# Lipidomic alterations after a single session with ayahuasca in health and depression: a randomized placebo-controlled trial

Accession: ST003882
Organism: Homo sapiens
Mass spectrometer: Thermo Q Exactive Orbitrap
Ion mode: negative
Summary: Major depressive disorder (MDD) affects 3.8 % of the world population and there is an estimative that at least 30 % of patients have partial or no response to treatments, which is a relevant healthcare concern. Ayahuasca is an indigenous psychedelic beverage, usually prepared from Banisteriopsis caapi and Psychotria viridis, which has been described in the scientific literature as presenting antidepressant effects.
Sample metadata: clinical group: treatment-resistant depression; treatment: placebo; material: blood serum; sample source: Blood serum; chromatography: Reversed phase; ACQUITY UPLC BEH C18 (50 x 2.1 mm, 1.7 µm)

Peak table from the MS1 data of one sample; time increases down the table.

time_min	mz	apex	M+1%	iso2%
12.82	137.0607	2.2e5	-	-
12.82	420.1872	2.0e5	-	-
12.82	297.1108	1.6e5	-	-
12.83	423.1791	3.7e5	-	-
12.83	396.1462	3.6e5	-	-
12.83	313.1295	3.4e5	-	-
12.83	517.3009	1.7e5	-	-
12.85	339.1577	2.5e5	-	-
12.85	377.1732	2.2e5	-	-
12.85	245.1756	2.2e5	-	-
12.85	214.1531	2.2e5	-	-
12.85	149.0607	1.9e5	-	-
12.85	549.5250	1.8e5	-	-
12.86	410.1626	3.3e5	-	-
12.86	381.1683	3.2e5	-	-
12.86	401.1815	2.4e5	-	-
12.86	508.2396	2.1e5	-	-
12.86	277.1293	1.8e5	-	-
12.86	215.0049	1.6e5	-	-
12.87	325.1420	2.6e5	-	-
12.87	337.1060	1.7e5	-	-
12.87	363.1218	1.6e5	-	-
12.88	367.1526	3.5e5	-	-
12.88	467.2054	3.1e5	-	-
12.88	435.2150	2.5e5	-	-
12.88	415.1739	2.0e5	-	-
12.88	409.1993	1.9e5	-	-
12.88	341.1601	1.9e5	-	-
12.88	459.9698	1.6e5	-	-
12.89	295.0952	3.4e5	-	-
12.89	108.9964	3.0e5	-	-
12.89	424.1797	2.6e5	-	-
12.89	397.1996	2.1e5	-	-
12.89	411.1626	2.0e5	-	-
12.89	329.1968	1.8e5	-	-
12.89	498.1704	1.6e5	-	-
12.91	381.1319	2.4e5	-	-
12.91	453.2253	2.2e5	-	-
12.91	144.1110	2.0e5	-	-
12.91	455.2055	1.9e5	-	-
